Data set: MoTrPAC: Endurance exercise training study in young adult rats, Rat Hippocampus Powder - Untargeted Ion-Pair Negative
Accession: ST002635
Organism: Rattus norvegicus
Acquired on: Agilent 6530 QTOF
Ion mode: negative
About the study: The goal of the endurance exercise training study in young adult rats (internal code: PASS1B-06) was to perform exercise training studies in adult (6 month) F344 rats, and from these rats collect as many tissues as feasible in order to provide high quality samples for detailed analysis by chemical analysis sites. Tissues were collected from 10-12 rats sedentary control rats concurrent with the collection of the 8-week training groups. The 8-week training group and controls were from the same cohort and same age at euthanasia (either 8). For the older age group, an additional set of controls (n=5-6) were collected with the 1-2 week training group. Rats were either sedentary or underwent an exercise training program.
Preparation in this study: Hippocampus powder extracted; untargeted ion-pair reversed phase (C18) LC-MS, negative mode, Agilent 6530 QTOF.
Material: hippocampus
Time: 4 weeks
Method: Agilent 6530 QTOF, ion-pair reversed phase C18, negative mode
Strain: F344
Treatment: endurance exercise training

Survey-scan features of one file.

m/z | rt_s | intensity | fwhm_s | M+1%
59.015 | 17 | 5.0e3 | 7 | -
980.079 | 64 | 1.5e4 | 7 | -
567.043 | 64 | 1.4e4 | 10 | -
741.014 | 64 | 9.1e3 | 8 | -
1034.960 | 64 | 6.1e3 | 7 | 39
1018.984 | 64 | 5.7e3 | 10 | -
576.998 | 64 | 5.3e3 | 7 | -
494.990 | 65 | 8.8e3 | 7 | -
201.039 | 65 | 7.0e3 | 6 | -
952.954 | 65 | 5.6e3 | 6 | -
614.968 | 67 | 1.4e5 | 7 | 15
712.950 | 67 | 1.3e5 | 7 | 18
794.959 | 67 | 1.2e5 | 7 | 20
696.976 | 67 | 1.2e5 | 10 | 20
810.934 | 67 | 1.2e5 | 7 | 21
598.993 | 67 | 1.0e5 | 7 | 16
892.942 | 67 | 9.7e4 | 7 | 23
630.942 | 67 | 9.0e4 | 7 | 16
778.984 | 67 | 8.5e4 | 7 | 23
876.967 | 67 | 7.9e4 | 7 | 24
516.984 | 67 | 7.7e4 | 7 | 14
728.925 | 67 | 7.6e4 | 7 | 20
908.917 | 67 | 7.2e4 | 7 | 24
990.925 | 67 | 7.0e4 | 7 | 29
974.950 | 67 | 6.9e4 | 7 | 28
419.001 | 67 | 6.9e4 | 7 | 13
532.959 | 67 | 6.9e4 | 7 | 14
681.001 | 67 | 6.9e4 | 7 | 21
434.976 | 67 | 6.7e4 | 7 | 14
1072.933 | 67 | 5.6e4 | 7 | 37
826.909 | 67 | 5.5e4 | 7 | 21
1006.900 | 67 | 4.9e4 | 7 | 27
1088.908 | 67 | 4.8e4 | 7 | 36
321.018 | 67 | 4.7e4 | 7 | 10
157.001 | 67 | 4.6e4 | 5 | -
583.018 | 67 | 4.5e4 | 7 | 17
860.992 | 67 | 4.2e4 | 7 | 24
1056.958 | 67 | 3.9e4 | 7 | 39
1154.941 | 67 | 3.3e4 | 7 | 47
924.891 | 67 | 3.0e4 | 7 | 22
1186.891 | 67 | 2.9e4 | 7 | 47
1104.883 | 67 | 2.8e4 | 7 | 36
646.917 | 67 | 2.5e4 | 7 | 19
450.951 | 67 | 2.3e4 | 7 | 17
239.009 | 67 | 2.2e4 | 7 | -
548.934 | 67 | 2.2e4 | 7 | 18
744.900 | 67 | 2.0e4 | 7 | 20
305.043 | 67 | 2.0e4 | 7 | 12
1022.876 | 67 | 1.7e4 | 7 | 34
223.035 | 67 | 1.7e4 | 7 | -
842.883 | 67 | 1.3e4 | 7 | 21
896.941 | 67 | 1.2e4 | 7 | 28
814.933 | 67 | 1.1e4 | 7 | 23
994.925 | 67 | 1.1e4 | 7 | 26
912.917 | 67 | 9.9e3 | 7 | 29
716.949 | 67 | 9.7e3 | 8 | -
798.958 | 67 | 9.7e3 | 7 | 18
1120.860 | 67 | 9.2e3 | 5 | -
1091.912 | 67 | 9.2e3 | 7 | 98
1010.900 | 67 | 8.9e3 | 9 | -
1081.921 | 67 | 8.0e3 | 5 | 68
830.907 | 67 | 7.6e3 | 7 | -
1179.909 | 67 | 7.0e3 | 5 | 76
1121.916 | 67 | 6.6e3 | 7 | 72
880.967 | 67 | 6.6e3 | 7 | -
1162.928 | 67 | 6.4e3 | 8 | -
1032.929 | 67 | 6.3e3 | 7 | 84
940.867 | 67 | 6.0e3 | 7 | -
1196.938 | 67 | 5.7e3 | 7 | 67
1113.937 | 67 | 5.4e3 | 7 | -
1031.930 | 67 | 5.3e3 | 5 | -
1164.929 | 67 | 5.3e3 | 9 | -
254.985 | 67 | 5.3e3 | 7 | -
141.026 | 68 | 1.2e5 | 7 | 7
336.993 | 68 | 4.7e4 | 7 | 11
501.010 | 68 | 4.6e4 | 7 | -
958.975 | 68 | 4.2e4 | 7 | 31
763.009 | 68 | 4.0e4 | 10 | 22
1170.916 | 68 | 3.7e4 | 7 | 49
403.026 | 68 | 3.5e4 | 7 | 14
665.026 | 68 | 3.5e4 | 10 | -
352.968 | 68 | 2.3e4 | 7 | -
1040.982 | 68 | 2.3e4 | 7 | 33
1138.964 | 68 | 2.1e4 | 7 | -
747.034 | 68 | 1.7e4 | 10 | -
59.018 | 68 | 1.6e4 | 9 | -
1173.920 | 68 | 9.6e3 | 9 | 73
1130.915 | 68 | 8.9e3 | 7 | 70
503.009 | 68 | 8.5e3 | 7 | -
732.924 | 68 | 8.0e3 | 7 | -
945.000 | 68 | 7.9e3 | 7 | 32
1122.856 | 68 | 6.9e3 | 5 | -
1108.884 | 68 | 6.8e3 | 7 | 28
700.976 | 68 | 6.3e3 | 7 | -
1064.944 | 68 | 6.2e3 | 5 | 101
618.967 | 68 | 6.0e3 | 7 | -
1178.906 | 68 | 5.6e3 | 6 | -
1105.942 | 68 | 5.5e3 | 7 | -
983.939 | 68 | 5.4e3 | 5 | 50
928.892 | 68 | 5.2e3 | 7 | -
1131.417 | 68 | 5.2e3 | 5 | 121
1039.919 | 68 | 5.0e3 | 5 | -
359.159 | 73 | 8.4e3 | 3 | -
145.062 | 74 | 5.1e4 | 4 | -
402.165 | 74 | 3.0e4 | 4 | 14
214.049 | 74 | 1.3e4 | 4 | -
471.152 | 74 | 7.7e3 | 4 | -
659.268 | 74 | 7.1e3 | 3 | -
667.229 | 74 | 5.7e3 | 3 | -
381.111 | 75 | 6.4e4 | 5 | 15
756.153 | 75 | 4.2e4 | 5 | -
839.122 | 75 | 1.9e4 | 3 | -
971.208 | 75 | 1.5e4 | 3 | -
721.180 | 75 | 1.2e4 | 4 | -
846.194 | 75 | 1.1e4 | 3 | -
714.108 | 75 | 1.1e4 | 4 | -
633.136 | 75 | 9.0e3 | 4 | -
410.128 | 75 | 5.9e3 | 4 | -
499.052 | 76 | 5.2e4 | 4 | 12
631.139 | 76 | 4.5e4 | 5 | -
749.081 | 76 | 3.6e4 | 4 | -
881.168 | 76 | 3.6e4 | 4 | -
624.066 | 76 | 3.1e4 | 4 | -
1006.181 | 76 | 3.0e4 | 4 | -
506.124 | 76 | 2.2e4 | 4 | -
589.093 | 76 | 1.6e4 | 4 | -
751.077 | 76 | 1.1e4 | 3 | 26
374.037 | 76 | 6.4e3 | 5 | -
249.022 | 77 | 1.0e5 | 6 | 8
630.121 | 77 | 4.8e4 | 4 | -
505.106 | 77 | 4.2e4 | 5 | -
755.136 | 77 | 2.7e4 | 4 | -
637.191 | 77 | 2.7e4 | 4 | -
887.221 | 77 | 2.7e4 | 4 | -
762.208 | 77 | 2.3e4 | 4 | -
761.190 | 77 | 1.8e4 | 3 | -
893.273 | 77 | 1.8e4 | 3 | -
720.162 | 77 | 1.1e4 | 3 | -
79.958 | 77 | 1.0e4 | 8 | -
1019.302 | 77 | 9.6e3 | 4 | -
1148.342 | 77 | 8.6e3 | 3 | -
595.147 | 77 | 7.5e3 | 7 | -
124.008 | 78 | 9.5e4 | 9 | 4
636.176 | 78 | 4.3e4 | 4 | -
511.161 | 78 | 4.0e4 | 5 | 19
898.314 | 78 | 2.3e4 | 7 | 39
380.092 | 78 | 1.6e4 | 4 | -
767.246 | 78 | 1.5e4 | 4 | -
768.261 | 78 | 1.3e4 | 4 | -
643.248 | 78 | 1.2e4 | 5 | 28
1154.397 | 78 | 9.3e3 | 3 | 61
1023.329 | 78 | 8.4e3 | 3 | 81
339.063 | 78 | 7.4e3 | 6 | -
1029.383 | 78 | 7.0e3 | 4 | 75
601.202 | 78 | 5.2e3 | 4 | 35
773.300 | 79 | 2.6e4 | 5 | 28
904.369 | 79 | 1.9e4 | 5 | -
905.384 | 79 | 1.9e4 | 5 | 43
1160.452 | 79 | 1.8e4 | 4 | 48
1166.507 | 79 | 1.5e4 | 5 | 59
387.164 | 79 | 1.5e4 | 7 | 21
642.230 | 79 | 9.7e3 | 5 | -
1035.438 | 79 | 8.7e3 | 5 | 63
779.355 | 80 | 1.7e5 | 5 | 31
1172.563 | 80 | 6.7e4 | 4 | 54
648.285 | 80 | 4.0e4 | 6 | 35
386.147 | 80 | 3.1e4 | 5 | -
1178.618 | 80 | 3.1e4 | 4 | 47
517.216 | 80 | 2.9e4 | 5 | 21
654.340 | 80 | 2.8e4 | 5 | 31
392.202 | 80 | 2.8e4 | 4 | 15
785.410 | 80 | 2.5e4 | 4 | 37
130.063 | 80 | 2.1e4 | 5 | -
523.271 | 80 | 1.7e4 | 5 | 19
910.424 | 80 | 1.5e4 | 4 | 55
255.077 | 80 | 1.5e4 | 5 | -
88.041 | 80 | 1.4e4 | 5 | -
261.132 | 80 | 1.3e4 | 5 | -
916.479 | 80 | 1.0e4 | 4 | 43
1047.547 | 80 | 5.5e3 | 4 | 49
1041.493 | 80 | 5.3e3 | 4 | 59
851.401 | 81 | 1.2e4 | 5 | -
595.317 | 82 | 7.9e3 | 5 | -
569.213 | 83 | 5.0e3 | 3 | -
313.128 | 84 | 6.3e3 | 4 | -
847.357 | 84 | 5.3e3 | 3 | -
595.167 | 85 | 1.1e4 | 4 | 22
585.217 | 85 | 1.1e4 | 4 | 18
726.236 | 85 | 5.9e3 | 4 | -
637.215 | 85 | 5.6e3 | 4 | 20
78.960 | 85 | 5.0e3 | 17 | -
768.282 | 85 | 5.0e3 | 3 | -
281.031 | 86 | 2.2e4 | 14 | -
140.012 | 86 | 1.6e4 | 14 | -
323.078 | 86 | 1.3e4 | 11 | 9
736.186 | 86 | 1.2e4 | 5 | 23
877.204 | 86 | 8.4e3 | 6 | 27
778.233 | 86 | 6.2e3 | 5 | -
464.097 | 87 | 2.1e4 | 12 | 11
605.116 | 89 | 2.0e4 | 13 | -
